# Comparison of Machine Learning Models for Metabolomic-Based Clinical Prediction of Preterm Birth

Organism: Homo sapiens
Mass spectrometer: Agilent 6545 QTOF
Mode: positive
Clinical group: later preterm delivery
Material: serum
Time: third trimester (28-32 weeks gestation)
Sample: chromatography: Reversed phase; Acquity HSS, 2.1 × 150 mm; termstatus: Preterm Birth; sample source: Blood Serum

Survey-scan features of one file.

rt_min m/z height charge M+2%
7.86 483.255 1.1e3 - -
7.86 251.125 4.3e2 - -
7.86 109.101 3.9e2 - -
7.86 247.167 3.7e2 - -
7.87 214.253 4.2e2 - -
7.87 335.182 3.7e2 - -
7.88 411.198 5.5e2 - -
7.88 293.136 3.4e2 - -
7.88 431.260 6.5e2 - -
7.88 601.365 4.8e2 2 -
7.89 623.389 4.7e2 - -
7.89 579.854 3.9e2 - -
7.90 403.265 1.8e3 - -
7.90 579.362 7.6e2 - -
7.90 340.284 4.4e2 - -
7.90 262.178 3.7e2 - -
7.91 491.312 1.4e3 1 -
7.91 447.289 1.7e3 1 -
7.91 535.337 9.7e2 - -
7.91 513.313 9.2e2 - -
7.91 557.339 6.6e2 2 -
7.91 279.193 3.8e2 - -
7.92 503.317 7.8e2 - -
7.92 413.136 5.5e2 - -
7.92 207.135 5.7e2 - -
7.93 295.188 3.9e2 - -
7.93 359.240 6.4e2 - -
7.93 295.151 6.2e2 - -
7.93 535.827 4.9e2 - -
7.93 261.144 3.1e2 - -
7.94 513.814 5.0e2 - -
7.94 239.162 9.7e2 - -
7.94 150.513 4.0e2 - -
7.94 339.177 3.2e2 - -
7.95 219.047 1.1e3 - -
7.95 238.021 9.3e2 - -
7.95 302.999 9.0e2 - -
7.95 258.534 8.1e2 - -
7.95 180.964 7.5e2 - -
7.95 459.068 6.0e2 - -
7.95 236.073 5.2e2 - -
7.95 321.166 4.3e2 - -
7.95 180.012 4.1e2 - -
7.95 177.007 3.8e2 - -
7.95 171.027 3.6e2 - -
7.96 179.014 8.6e2 - -
7.96 315.213 5.9e2 - -
7.96 162.038 3.5e2 - -
7.96 105.934 3.4e2 - -
7.96 150.016 1.0e3 - -
7.96 158.519 6.1e2 - -
7.96 129.000 5.7e2 - -
7.96 175.024 3.3e2 - -
7.97 469.788 4.8e2 - -
7.97 404.269 4.1e2 - -
7.97 157.500 3.6e2 - -
7.97 158.002 4.0e2 - -
7.97 466.810 3.1e2 - -
7.98 385.221 6.6e2 - -
7.98 491.802 5.7e2 - -
7.98 367.211 4.9e2 - -
7.98 212.089 3.9e2 - -
7.99 469.287 1.1e3 - -
7.99 447.775 5.4e2 - -
8.00 172.169 1.0e3 - -
8.01 90.976 4.3e2 - -
8.01 335.180 3.4e2 - -
8.02 425.260 8.3e2 2 -
8.02 167.013 3.2e2 - -
8.02 273.145 3.7e2 - -
8.02 223.166 3.2e2 - -
8.03 277.141 8.7e2 - -
8.03 249.146 1.3e3 - -
8.03 385.137 4.2e2 - -
8.04 397.183 3.2e2 - -
8.05 221.151 1.8e3 - -
8.05 142.976 8.3e2 - -
8.06 68.495 3.4e2 - -
8.06 247.130 8.7e2 - -
8.06 223.130 6.5e2 - -
8.06 225.148 4.8e2 - -
8.07 381.233 3.6e2 - -
8.07 275.184 3.5e2 - -
8.08 403.252 4.5e2 - -
8.08 156.965 3.8e2 - -
8.08 167.013 3.3e2 - -
8.08 943.988 3.3e2 - -
8.09 261.110 3.8e2 - -
8.09 321.145 3.1e2 - -
8.10 101.949 1.0e3 - -
8.10 178.123 4.6e2 - -
8.11 307.187 9.0e2 - -
8.13 128.951 1.7e3 - -
8.13 425.214 9.4e2 - -
8.13 265.104 3.7e2 - -
8.14 255.156 1.7e3 - -
8.14 417.245 3.9e2 - -
8.14 268.264 3.2e2 - -
8.14 68.495 3.2e2 - -
8.14 158.002 3.3e2 - -
8.15 305.171 3.9e2 - -
8.16 266.173 3.2e2 - -
8.16 167.013 3.1e2 - -
8.17 325.161 3.4e2 - -
8.18 369.224 1.6e3 1 -
8.18 305.208 4.5e2 - -
8.19 299.182 8.9e2 - -
8.19 88.509 3.6e2 - -
8.20 450.320 1.1e3 1 -
8.20 96.960 9.5e2 - -
8.20 432.309 8.7e2 - -
8.20 244.637 6.9e2 - -
8.20 265.150 5.2e2 - -
8.20 630.386 4.1e2 - -
8.20 608.874 4.0e2 - -
8.20 373.218 3.4e2 - -
8.20 285.065 6.0e2 - -
8.20 264.164 3.9e2 - -
8.20 257.070 3.9e2 - -
8.21 414.299 1.1e3 - -
8.22 223.167 3.8e2 - -
8.22 298.170 3.2e2 - -
8.22 299.146 8.4e2 - -
8.23 607.394 3.3e2 - -
8.23 606.382 5.8e2 - -
8.23 89.008 4.4e2 - -
8.24 219.135 8.6e2 - -
8.24 329.316 3.2e2 - -
8.24 586.862 3.9e2 - -
8.24 265.176 3.7e2 - -
8.25 405.188 7.2e2 - -
8.25 213.148 4.8e2 - -
8.25 253.140 7.5e2 - -
8.25 275.122 5.5e2 - -
8.25 608.374 5.1e2 - -
8.25 258.279 4.1e2 - -
8.26 387.179 9.0e2 - -
8.26 176.142 5.1e2 - -
8.26 343.208 3.6e2 - -
8.26 90.976 3.2e2 - -
8.26 425.135 1.0e3 - -
8.26 586.360 6.9e2 - -
8.26 404.206 6.8e2 - -
8.26 155.570 4.9e2 - -
8.28 224.604 3.3e2 - -
8.29 351.215 1.2e3 - -
8.29 542.334 7.4e2 2 -
8.29 291.205 4.2e2 - -
8.29 418.253 3.3e2 - -
8.29 191.599 5.7e2 - -
8.29 564.848 4.1e2 - -
8.29 259.130 3.5e2 - -
8.30 285.205 1.5e3 - -
8.30 160.957 6.8e2 - -
8.30 347.180 4.7e2 - -
8.30 303.216 1.0e3 - -
8.30 520.320 8.5e2 - -
8.30 352.217 3.6e2 - -
8.30 124.964 3.2e2 - -
8.31 335.182 4.4e2 - -
8.31 396.240 4.2e2 - -
8.32 295.151 3.7e2 - -
8.34 564.347 7.0e2 - -
8.34 280.189 7.9e2 - -
8.34 498.308 7.5e2 - -
8.34 253.177 6.1e2 - -
8.34 520.823 4.5e2 - -
8.35 374.226 4.8e2 - -
8.35 476.796 3.2e2 - -
8.36 681.435 4.2e2 - -
8.37 254.120 1.8e3 - -
8.37 412.320 4.9e2 - -
8.38 279.193 7.3e2 - -
8.38 311.145 6.6e2 - -
8.38 453.178 5.6e2 - -
8.38 263.161 1.6e3 1 -
8.38 224.604 1.2e3 2 -
8.38 255.156 4.8e2 - -
8.38 498.809 4.2e2 - -
8.38 233.591 3.4e2 - -
8.38 459.195 3.4e2 - -
8.38 105.935 3.2e2 - -
8.39 637.409 7.6e2 - -
8.39 476.294 6.7e2 - -
8.39 221.117 5.7e2 - -
8.39 232.590 4.4e2 - -
8.39 476.186 4.1e2 - -
8.39 305.208 3.5e2 - -
8.39 407.182 1.3e3 - -
8.39 262.144 9.1e2 - -
8.39 454.282 5.5e2 - -
8.39 57.069 3.1e2 - -
8.40 339.153 1.2e3 - -
8.40 178.581 1.1e3 - -
8.40 374.163 9.0e2 - -
8.40 414.298 8.7e2 - -
8.40 199.094 6.4e2 - -
8.40 187.586 4.3e2 - -
8.40 172.051 3.5e2 - -
8.40 333.137 3.4e2 - -
8.40 593.385 9.6e2 1 -
8.40 432.310 5.7e2 - -
8.40 208.099 4.7e2 - -
8.40 367.171 4.5e2 - -
8.40 265.149 4.4e2 - -
8.40 309.166 3.8e2 - -
8.41 531.218 5.6e2 - -
8.41 347.182 4.6e2 - -
8.41 244.638 4.3e2 - -
8.41 454.783 3.5e2 - -
8.41 269.172 8.0e2 - -
8.41 137.523 5.2e2 - -
8.42 467.166 9.3e2 - -
8.42 233.153 5.3e2 - -
8.42 231.136 3.9e2 - -
8.43 275.161 8.8e2 - -
8.43 307.048 8.0e2 - -
8.44 209.117 4.7e2 - -
8.44 251.127 6.1e2 - -
8.44 88.509 3.4e2 - -
8.45 549.359 1.3e3 - -
8.45 255.099 4.4e2 - -
8.46 505.333 1.9e3 - -
8.46 437.193 9.9e2 - -
8.47 270.315 4.0e2 - -
8.47 68.495 3.2e2 - -
8.47 439.229 6.9e2 - -
8.47 550.362 4.4e2 - -
8.48 506.336 4.9e2 - -
8.48 432.268 4.4e2 - -
8.49 333.202 9.8e2 - -
8.49 281.172 3.9e2 - -
8.49 445.198 4.2e2 - -
8.50 186.956 1.2e3 - -
8.50 561.359 5.9e2 - -
8.50 167.013 3.7e2 - -
8.51 219.174 3.5e2 - -
8.52 489.302 5.2e2 - -
8.52 88.509 3.5e2 - -
8.52 363.177 7.5e2 - -
8.52 659.406 3.2e2 - -
8.53 339.177 1.2e3 - -
8.54 231.136 1.0e3 - -
8.54 277.141 4.4e2 - -
8.55 81.520 8.3e2 - -
8.55 121.088 4.5e2 - -
8.55 281.172 3.4e2 - -
8.55 105.934 3.3e2 - -
8.55 156.965 3.3e2 - -
8.55 122.096 6.4e2 - -
8.55 335.182 3.2e2 - -
8.56 305.208 1.1e3 1 -
8.56 269.208 8.2e2 - -
8.56 418.284 3.5e2 - -
8.57 293.171 3.2e2 - -
8.57 491.299 4.6e2 - -
8.58 265.572 3.5e2 - -
8.59 451.163 7.4e2 - -
8.59 615.381 4.5e2 - -
8.59 415.210 4.5e2 - -
8.59 321.166 3.6e2 - -
8.60 417.281 1.8e3 - -
8.60 473.145 9.3e2 - -
8.60 186.186 5.2e2 - -
8.60 495.127 3.2e2 - -
8.61 308.125 7.5e2 - -
8.61 90.976 3.6e2 - -
8.61 615.883 3.6e2 - -
8.62 333.166 1.9e3 1 -
8.62 286.143 4.5e2 - -
8.63 469.287 5.3e2 - -
8.63 593.869 3.2e2 - -
8.64 306.207 3.6e2 - -
8.65 348.989 1.3e3 - -
8.65 98.984 5.0e2 - -
8.65 329.004 4.8e2 - -
8.65 352.983 3.6e2 - -
8.65 319.187 3.2e2 - -
8.66 447.273 6.5e2 - -
8.66 112.956 3.3e2 - -
8.66 571.354 5.9e2 - -
8.67 239.125 1.1e3 - -
8.67 373.255 6.9e2 - -
8.67 350.986 1.1e3 - -
8.67 549.843 3.9e2 - -
8.68 327.007 4.3e2 - -
8.68 571.855 3.6e2 - -
8.68 255.195 3.4e2 - -
8.70 257.174 9.6e2 - -
8.70 258.279 7.9e2 - -
8.70 271.190 6.8e2 - -
8.70 345.202 4.1e2 - -
8.70 159.963 3.2e2 - -
8.70 184.591 9.2e2 - -
8.70 164.078 6.8e2 - -
8.70 327.156 5.9e2 - -
8.70 279.192 3.3e2 - -
8.71 221.151 1.5e3 - -
8.71 517.277 3.2e2 - -
8.71 200.106 1.1e3 2 -
8.72 425.260 7.2e2 2 -
8.72 664.422 4.8e2 - -
8.73 304.299 1.4e3 - -
8.73 363.177 1.4e3 - -
8.73 293.136 3.7e2 - -
8.73 324.216 3.4e2 - -
8.73 105.934 3.1e2 - -
8.74 195.583 1.5e3 - -
8.74 527.329 5.6e2 - -
8.74 447.776 3.3e2 - -
8.75 235.166 7.7e2 - -
8.75 68.495 4.0e2 - -
8.77 403.248 8.0e2 2 -
8.78 381.234 8.8e2 2 -
8.78 739.479 4.8e2 - -
8.79 329.229 7.0e2 - -
8.80 237.146 8.2e2 - -
8.80 386.252 5.1e2 - -
8.80 351.215 4.5e2 - -
8.80 426.299 4.7e2 - -
8.81 295.153 6.0e2 - -
8.81 367.171 3.3e2 - -
8.81 407.182 4.8e2 - -
8.81 90.008 4.6e2 - -
8.81 313.164 3.7e2 - -
8.82 505.316 4.4e2 - -
8.83 163.586 8.9e2 - -
8.83 357.202 4.8e2 - -
8.83 483.302 4.5e2 - -
8.83 331.142 3.5e2 - -
8.83 453.244 5.6e2 - -
8.83 696.456 3.2e2 - -
8.84 319.187 6.7e2 - -
8.84 431.261 3.1e2 - -
8.84 172.169 1.4e3 - -
8.84 131.929 3.2e2 - -
8.85 233.587 1.6e3 2 -
8.85 425.147 6.7e2 - -
8.85 160.563 5.2e2 - -
8.86 254.100 1.2e3 - -
8.86 339.213 1.0e3 - -
8.86 695.453 9.0e2 - -
8.86 795.359 5.1e2 - -
8.86 432.251 4.7e2 - -
8.86 471.144 3.6e2 - -
8.86 404.218 7.1e2 - -
8.86 181.076 4.1e2 - -
8.86 143.959 3.3e2 - -
8.87 415.329 3.3e2 - -
8.87 651.427 1.3e3 - -
8.87 124.964 3.3e2 - -
8.88 92.503 3.1e2 - -
8.89 652.430 4.8e2 - -
8.89 296.161 4.8e2 - -
8.89 461.289 3.2e2 - -
8.89 214.917 3.2e2 - -
8.91 542.334 5.0e2 - -
8.91 267.193 4.5e2 - -
8.92 608.404 4.9e2 - -
8.92 89.008 4.7e2 - -
8.92 363.177 4.2e2 - -
8.93 325.162 5.3e2 - -
8.93 351.177 3.6e2 - -
8.93 291.192 3.5e2 - -
8.93 564.347 3.4e2 - -
8.93 68.495 3.2e2 - -
8.93 157.083 8.0e2 - -
8.93 251.197 7.6e2 - -
8.93 411.203 5.7e2 - -
8.93 323.146 5.1e2 - -
8.93 311.146 3.6e2 - -
8.93 644.402 3.3e2 - -
8.94 299.080 1.3e3 - -
8.94 271.086 6.8e2 - -
8.94 238.111 6.2e2 - -
8.94 341.156 5.4e2 - -
8.94 276.195 4.8e2 - -
8.94 197.084 4.6e2 - -
8.94 244.129 4.2e2 - -
8.94 297.110 3.7e2 - -
8.94 602.445 3.6e2 - -
8.94 247.167 1.2e3 - -
8.94 278.208 1.1e3 - -
8.94 380.255 4.6e2 - -
8.94 405.223 4.3e2 - -
8.94 281.208 4.2e2 - -
8.94 285.147 4.2e2 - -
8.94 353.192 3.8e2 - -
8.95 92.503 3.7e2 - -
8.95 90.008 3.2e2 - -
8.96 497.271 7.0e2 - -
8.96 241.177 1.3e3 - -
8.98 209.189 7.3e2 - -
8.98 261.145 3.7e2 - -
8.98 395.230 4.8e2 - -
8.98 330.336 4.7e2 - -
8.99 494.252 1.2e3 1 -
8.99 520.823 4.1e2 - -
8.99 473.265 3.8e2 - -
9.00 851.395 1.7e3 1 -
